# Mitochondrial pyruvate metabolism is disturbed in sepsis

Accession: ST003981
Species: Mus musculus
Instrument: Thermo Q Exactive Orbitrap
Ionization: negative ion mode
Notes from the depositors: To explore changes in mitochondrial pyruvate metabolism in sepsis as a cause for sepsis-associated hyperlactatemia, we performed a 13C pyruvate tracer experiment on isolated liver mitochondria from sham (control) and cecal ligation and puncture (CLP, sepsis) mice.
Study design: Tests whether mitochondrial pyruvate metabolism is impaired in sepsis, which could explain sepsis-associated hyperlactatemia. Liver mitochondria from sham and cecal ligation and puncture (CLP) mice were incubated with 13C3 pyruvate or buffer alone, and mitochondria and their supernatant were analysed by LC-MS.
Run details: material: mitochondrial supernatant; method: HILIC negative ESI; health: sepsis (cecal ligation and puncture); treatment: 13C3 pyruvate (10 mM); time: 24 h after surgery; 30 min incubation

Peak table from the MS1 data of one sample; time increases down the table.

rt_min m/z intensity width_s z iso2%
1.66 464.141 6.7e5 7 - -
1.66 71.014 5.1e5 7 - -
1.66 435.090 3.4e5 7 - -
1.67 114.056 2.7e6 392 - -
1.67 113.024 1.6e6 7 - -
1.67 683.200 1.3e6 3 - -
1.67 550.154 6.5e5 5 - -
1.67 94.030 1.1e6 5 - -
1.67 208.058 3.6e5 3 - -
1.69 119.035 1.7e6 9 - -
1.70 130.944 4.9e6 3 - -
1.70 116.921 1.0e6 3 - -
1.70 401.146 6.8e5 8 - -
1.70 147.030 3.4e5 5 - -
1.71 75.009 1.3e6 3 - -
1.71 131.035 1.2e6 3 1 -
1.71 395.171 9.8e5 9 1 -
1.72 404.103 9.3e6 18 - -
1.72 459.043 5.0e6 17 1 4
1.72 234.975 4.2e6 5 - -
1.72 161.045 3.2e6 3 - -
1.72 121.029 1.5e6 2 - -
1.72 131.944 7.8e5 12 - -
1.72 186.100 5.6e5 10 - -
1.72 246.120 3.5e5 10 - -
1.73 130.944 6.3e6 12 - -
1.73 100.934 3.9e6 13 - -
1.73 101.024 3.0e6 4 - -
1.73 302.232 1.4e6 4 1 -
1.73 99.926 1.3e6 14 - -
1.73 471.065 9.1e5 10 1 -
1.73 550.203 6.6e5 11 1 -
1.73 211.063 3.6e5 2 - -
1.73 128.950 3.4e5 11 - -
1.74 132.923 1.6e6 11 - -
1.74 115.040 1.4e6 3 - -
1.74 87.009 1.1e6 3 - -
1.74 402.126 5.0e5 6 - -
1.74 153.056 4.4e5 60 - -
1.74 101.934 4.1e5 11 - -
1.74 452.134 3.6e5 7 - -
1.75 113.926 6.1e5 14 - -
1.76 117.919 3.8e5 11 - -
1.77 161.045 3.3e6 3 - -
1.77 439.084 4.2e5 13 - -
1.77 221.957 3.5e5 2 - -
1.78 234.975 5.7e6 3 - -
1.78 341.102 2.2e6 2 1 -
1.78 550.208 4.6e5 10 - -
1.79 119.035 2.1e6 6 1 -
1.79 147.030 3.3e5 5 - -
1.79 914.275 3.3e5 8 - -
1.80 484.136 6.1e5 13 1 -
1.81 209.068 9.7e6 16 1 1
1.82 234.975 9.4e6 2 - -
1.82 307.989 1.8e6 11 1 -
1.82 417.135 7.5e5 12 - -
1.84 483.132 3.3e6 14 - -
1.84 113.024 2.2e6 227 1 -
1.84 119.035 2.1e6 2 - -
1.84 99.009 1.2e6 170 - -
1.84 632.184 5.8e5 10 1 -
1.84 160.935 5.3e5 9 - -
1.84 398.025 5.2e5 17 - -
1.84 423.110 4.7e5 15 1 -
1.84 109.029 4.2e5 25 - -
1.86 517.071 8.0e5 17 1 -
1.86 147.030 3.2e5 3 - -
1.87 79.957 8.7e5 16 - -
1.87 607.098 4.9e5 7 - -
1.88 208.060 8.1e5 12 - -
1.89 236.970 8.0e6 6 - -
1.91 116.928 7.1e6 11 - -
1.92 290.067 1.1e6 33 1 -
1.92 232.975 9.1e5 71 - -
1.92 263.993 3.7e5 17 - -
1.93 141.017 9.3e6 9 - -
1.93 385.023 9.7e5 32 - -
1.93 147.030 3.2e5 5 - -
1.94 119.035 2.2e6 26 - -
1.94 384.025 7.4e5 34 - -
1.95 291.987 7.9e5 50 - -
1.98 236.971 9.8e6 5 - -
1.99 237.977 4.2e5 103 - -
2.00 155.002 2.7e6 12 - -
2.01 413.929 3.4e5 49 - -
2.02 412.932 6.0e5 59 - -
2.02 191.984 3.9e5 109 - -
2.04 370.921 8.2e5 60 1 -
2.04 369.923 6.7e5 73 - -
2.04 410.936 4.1e5 80 - -
2.05 411.934 9.1e5 56 1 -
2.05 448.899 4.6e5 80 - -
2.09 116.928 9.0e6 8 - -
2.09 249.977 1.7e6 75 - -
2.09 79.957 4.8e5 19 - -
2.10 293.041 3.4e5 49 - -
2.12 207.967 5.2e5 60 - -
2.13 447.901 4.0e5 84 - -
2.13 208.060 3.7e5 22 - -
2.13 371.919 3.1e5 48 - -
2.14 235.978 6.4e5 6 - -
2.14 147.030 3.3e5 23 - -
2.21 161.045 2.7e6 5 - -
2.27 116.928 8.7e6 4 - -
2.35 233.867 3.3e5 96 - -
2.36 161.045 3.1e6 12 - -
2.41 116.929 9.5e6 11 - -
2.47 161.046 2.9e6 6 - -
2.47 119.035 1.8e6 16 - -
2.53 116.929 8.1e6 4 - -
2.65 141.017 9.1e6 11 - -
2.73 116.929 9.2e6 8 - -
2.80 119.035 1.8e6 15 - -
2.80 161.045 3.0e6 33 - -
2.81 141.017 9.3e6 4 - -
2.85 116.928 8.7e6 3 - -
3.03 141.017 9.1e6 4 - -
3.03 116.929 8.9e6 6 - -
3.05 119.035 1.9e6 5 - -
3.11 119.035 1.8e6 5 - -
3.12 141.019 3.8e5 4 - -
3.17 141.017 9.8e6 11 - -
3.17 116.929 8.7e6 10 - -
3.17 161.046 2.9e6 10 - -
3.19 155.002 3.2e6 71 - -
3.24 115.921 4.4e6 17 - -
3.26 116.928 8.4e6 5 - -
3.27 161.046 2.9e6 60 - -
3.28 141.017 9.7e6 9 - -
3.28 155.002 3.3e6 13 - -
3.28 119.035 2.0e6 15 - -
3.33 115.921 4.2e6 11 - -
3.34 116.928 8.4e6 4 - -
3.41 116.929 7.8e6 4 - -
3.44 141.017 9.5e6 2 - -
3.49 141.017 9.6e6 5 - -
3.54 116.929 7.2e6 2 - -
3.56 141.017 9.6e6 6 - -
3.56 119.035 1.9e6 10 - -
3.59 116.929 8.7e6 7 - -
3.66 116.929 8.2e6 5 - -
3.84 116.929 8.6e6 10 - -
3.94 119.035 1.9e6 25 - -
3.95 194.906 5.1e5 102 - -
3.96 116.928 9.2e6 2 - -
3.99 116.929 9.5e6 9 - -
4.18 116.929 8.8e6 4 - -
4.19 119.035 1.9e6 3 - -
4.21 141.017 9.5e6 2 - -
4.22 79.957 5.0e5 7 - -
4.24 208.059 4.1e5 15 - -
4.32 79.957 8.2e5 9 - -
4.37 208.069 5.7e5 26 - -
4.39 208.069 4.0e5 17 - -
4.40 208.059 6.6e5 16 - -
4.43 116.929 8.4e6 4 - -
4.58 208.059 7.1e5 11 - -
4.59 141.019 3.9e5 4 - -
4.64 99.009 8.2e5 3 - -
4.66 79.957 1.0e6 20 - -
4.73 99.009 8.5e5 4 - -
4.78 208.059 1.2e6 13 - -
4.78 99.009 9.1e5 10 - -
4.80 208.059 1.3e6 5 - -
4.84 161.045 3.0e6 82 - -
4.91 614.315 5.5e5 34 - -
4.91 618.346 4.2e5 16 1 -
4.95 503.227 4.5e5 41 - -
4.95 471.238 3.4e5 42 - -
4.96 357.999 5.5e5 24 - -
4.96 308.989 4.8e5 24 1 -
4.97 307.989 4.8e6 23 1 5
4.97 79.957 3.7e6 14 - -
4.97 439.118 2.2e6 26 1 -
4.97 578.279 1.3e6 17 1 10
4.97 306.040 6.2e5 39 - -
4.97 79.956 6.1e5 27 - -
4.97 546.288 4.9e5 14 1 -
4.98 116.929 7.6e6 3 - -
4.98 290.067 4.6e6 46 - -
4.98 384.025 2.4e6 25 1 45
4.98 209.064 1.9e6 42 - -
4.98 209.062 9.5e5 41 - -
4.98 271.060 3.6e5 40 - -
4.98 366.052 3.4e5 41 - -
4.99 385.023 1.8e6 31 1 -
4.99 550.181 4.3e5 50 - -
5.00 99.009 7.9e5 6 - -
5.02 291.070 4.5e5 45 - -
5.03 472.269 3.4e5 43 - -
5.05 208.070 2.0e6 10 - -
5.05 466.029 3.9e5 45 - -
5.07 99.009 8.9e5 5 - -
5.08 372.069 3.4e5 46 - -
5.09 467.027 4.6e5 42 - -
5.12 156.012 2.2e6 307 - -
5.12 276.051 1.0e6 45 - -
5.14 99.009 7.8e5 4 - -
5.15 134.895 3.4e5 41 - -
5.17 208.070 1.8e6 8 - -
5.19 116.929 8.8e6 2 - -
5.19 99.009 7.5e5 3 - -
5.29 304.051 6.2e5 46 - -
5.35 119.035 2.1e6 72 - -
5.38 208.073 3.6e5 4 - -
5.48 208.060 1.6e6 5 - -
5.49 382.028 4.3e5 26 - -
5.51 141.019 3.2e5 6 - -
5.58 119.035 1.9e6 5 - -
5.63 194.906 8.7e5 37 - -
5.76 113.024 2.0e6 56 - -
6.10 156.103 5.3e6 210 1 -
6.19 202.987 8.6e5 170 - -
6.25 158.119 9.2e6 6 1 -
6.25 193.082 3.5e5 149 - -
6.26 335.077 9.0e5 7 1 -
6.26 334.079 4.9e5 6 - -
6.27 240.121 7.2e5 6 - -
6.29 369.923 4.1e5 83 - -
6.35 448.899 5.1e5 93 - -
6.38 220.960 1.7e6 115 - -
6.41 222.955 6.4e5 112 - -
6.42 447.901 5.3e5 101 - -
6.43 221.957 2.9e6 126 - -
6.43 184.896 9.9e5 163 - -
6.43 257.924 6.2e5 99 - -
6.43 176.950 4.1e5 111 - -
6.43 210.999 4.0e5 368 - -
6.43 289.895 3.2e5 110 - -
6.44 177.968 2.3e6 122 - -
6.44 370.921 4.2e5 85 - -
6.47 304.957 4.0e5 119 - -
6.50 113.024 2.1e6 19 - -
6.59 249.977 3.1e5 174 - -
6.60 174.954 1.1e6 125 - -
6.60 183.898 5.1e5 112 - -
6.65 112.098 1.1e6 7 - -
6.65 274.029 1.0e6 8 - -
6.65 179.073 9.9e5 7 - -
6.65 273.031 6.6e5 8 - -
6.65 139.080 5.0e5 8 - -
6.65 156.087 4.7e5 7 - -
6.65 138.074 4.2e5 8 - -
6.65 156.085 2.0e6 7 - -
6.65 239.094 7.8e5 7 - -
6.65 155.079 4.0e5 8 - -
6.67 190.108 3.3e5 199 - -
6.69 98.061 5.1e5 220 - -
6.71 147.030 3.3e5 10 - -
6.96 308.170 3.5e5 156 - -
6.96 176.093 3.2e5 338 - -
7.00 132.067 5.8e5 212 - -
7.03 384.965 3.3e5 129 - -
7.03 132.030 3.2e5 24 - -
7.07 303.960 1.7e6 134 - -
7.07 302.962 1.1e6 126 - -
7.07 353.941 8.7e5 161 - -
7.07 211.919 5.5e5 159 - -
7.28 140.986 7.3e5 186 - -
7.28 147.030 3.2e5 9 - -
7.33 368.152 5.9e5 141 - -
7.35 316.120 8.0e5 171 - -
7.35 385.962 3.5e5 143 - -
7.36 234.969 3.2e5 45 - -
7.37 280.175 6.2e5 186 - -
7.37 187.010 3.5e5 166 - -
7.38 308.206 3.2e5 191 - -
7.49 262.165 1.1e6 205 - -
7.49 410.936 3.5e5 157 - -
7.50 354.175 3.9e5 186 - -
7.61 306.191 4.0e5 199 - -
7.63 234.969 3.3e5 15 - -
7.66 140.108 2.8e6 235 1 -
7.68 209.004 3.5e5 133 - -
7.74 207.952 7.6e5 158 - -
7.74 234.969 3.1e5 9 - -
7.75 322.185 1.7e6 206 - -
7.80 115.921 6.2e6 87 - -
7.84 234.969 3.0e5 15 - -
7.85 345.274 3.9e5 65 - -
7.87 209.947 3.3e5 135 - -
7.95 101.024 4.4e6 121 - -
8.01 234.969 3.4e5 10 - -
8.05 301.129 3.9e5 116 - -
8.06 115.921 8.2e6 16 - -
8.07 234.970 3.6e5 14 - -
8.12 318.227 1.2e6 90 - -
8.13 234.969 3.1e5 14 - -
8.19 115.921 9.0e6 10 - -
8.19 159.122 5.8e5 97 - -
8.25 334.079 4.8e5 86 - -
8.29 326.109 1.5e6 7 1 -
8.29 134.047 1.0e6 8 - -
8.29 338.141 4.6e5 70 - -
8.29 234.969 3.2e5 13 - -
8.35 147.030 3.8e5 34 - -
8.36 158.119 6.7e6 98 - -
8.36 240.121 7.1e5 74 - -
8.36 301.126 3.5e5 124 - -
8.38 156.001 7.8e5 91 - -
8.39 237.871 5.9e5 54 - -
8.40 401.129 1.1e6 93 - -
8.40 240.870 8.8e5 58 - -
8.40 280.167 3.5e5 71 - -
8.41 234.872 5.7e5 36 - -
8.42 172.958 1.7e6 81 - -
8.42 238.869 6.2e5 50 - -
8.42 236.991 5.5e5 97 - -
8.42 338.199 5.0e5 110 - -
8.42 242.872 3.5e5 53 - -
8.42 234.970 3.2e5 12 - -
8.42 236.870 3.1e5 54 - -
8.42 136.991 3.1e5 85 - -
8.43 117.929 4.6e6 85 - -
8.43 201.025 4.0e6 91 - -
8.43 94.981 3.2e6 85 - -
8.43 223.019 3.1e6 82 - -
8.43 178.973 1.0e6 71 - -
8.43 172.134 9.2e5 34 - -
8.43 160.893 5.8e5 81 - -
8.43 173.104 4.1e5 35 - -
8.43 202.145 3.9e5 21 - -
8.47 234.969 3.5e5 8 - -
8.48 218.006 6.5e5 85 - -
8.48 139.038 6.1e5 42 - -
8.49 156.999 5.2e5 97 - -
8.52 239.871 3.6e5 49 - -
8.54 300.126 3.7e6 143 - -
8.54 113.024 2.3e6 110 - -
8.54 99.009 1.6e6 175 - -
8.54 134.895 4.3e5 21 - -
8.55 156.991 9.3e5 91 - -
8.57 398.981 1.4e6 119 - -
8.57 481.982 4.1e5 64 - -
8.58 143.991 1.2e6 39 - -
8.58 194.906 3.4e5 28 - -
8.58 146.966 3.1e5 24 - -
8.59 305.022 8.3e5 66 - -
8.60 114.934 2.0e6 90 - -
8.60 108.996 4.2e5 48 - -
8.60 234.969 4.1e5 12 - -
8.60 102.056 3.2e5 214 - -
8.61 283.027 9.5e5 64 - -
8.61 176.960 3.5e5 99 - -
8.61 90.924 3.2e5 157 - -
8.62 435.946 4.5e5 153 - -
8.62 218.958 3.3e5 54 - -
8.63 267.045 4.5e5 43 - -
8.63 188.017 3.7e5 31 - -
8.63 95.025 3.4e5 221 - -
8.64 157.012 1.1e6 25 - -
8.64 89.926 6.4e5 156 - -
8.64 171.986 3.3e5 24 - -
8.64 177.958 3.1e5 146 - -
8.65 335.077 8.0e5 96 - -
8.66 399.978 1.6e6 92 - -
8.67 237.974 1.3e6 173 - -
8.67 287.993 3.1e5 36 - -
8.68 169.012 1.9e6 39 - -
8.68 299.005 1.5e6 97 - -
8.68 161.914 7.3e5 28 - -
8.68 183.027 5.3e5 50 - -
8.68 192.945 4.4e5 22 - -
8.68 412.932 4.3e5 157 - -
8.69 400.976 5.1e5 69 - -
8.70 361.003 3.7e5 43 - -
8.71 270.942 1.1e6 151 - -
8.71 262.970 9.3e5 32 - -
8.71 318.978 8.3e5 94 - -
8.71 317.980 6.4e5 110 - -
8.71 234.981 3.5e5 128 - -
8.72 221.955 7.2e5 132 - -
8.72 236.979 6.8e5 165 - -
8.72 222.953 4.0e5 114 - -
8.72 320.970 3.7e5 111 - -
8.72 344.972 3.6e5 35 - -
8.72 362.001 3.6e5 25 - -
8.72 238.975 3.2e5 103 - -
8.72 272.952 3.1e5 22 - -
8.73 212.910 6.9e5 50 - -
8.73 345.970 3.7e5 34 - -
8.73 288.898 3.5e5 32 - -
8.73 208.950 6.7e6 151 - -
8.73 316.977 6.4e6 132 - -
8.73 271.939 5.9e6 160 - -
8.73 213.908 1.2e6 128 - -
8.73 290.952 1.1e6 131 - -
8.73 237.950 9.5e5 50 - -
8.73 233.994 7.3e5 33 - -
8.73 238.948 5.8e5 42 - -
8.73 300.983 4.4e5 41 - -
8.73 261.028 4.2e5 32 - -
8.73 319.952 4.2e5 32 - -
8.73 223.950 3.5e5 111 - -
8.74 217.002 9.6e6 111 - -
8.74 185.043 4.2e6 51 - -
8.74 318.973 2.5e6 124 - -
8.74 219.978 1.5e6 36 - -
8.74 190.949 1.3e6 20 - -
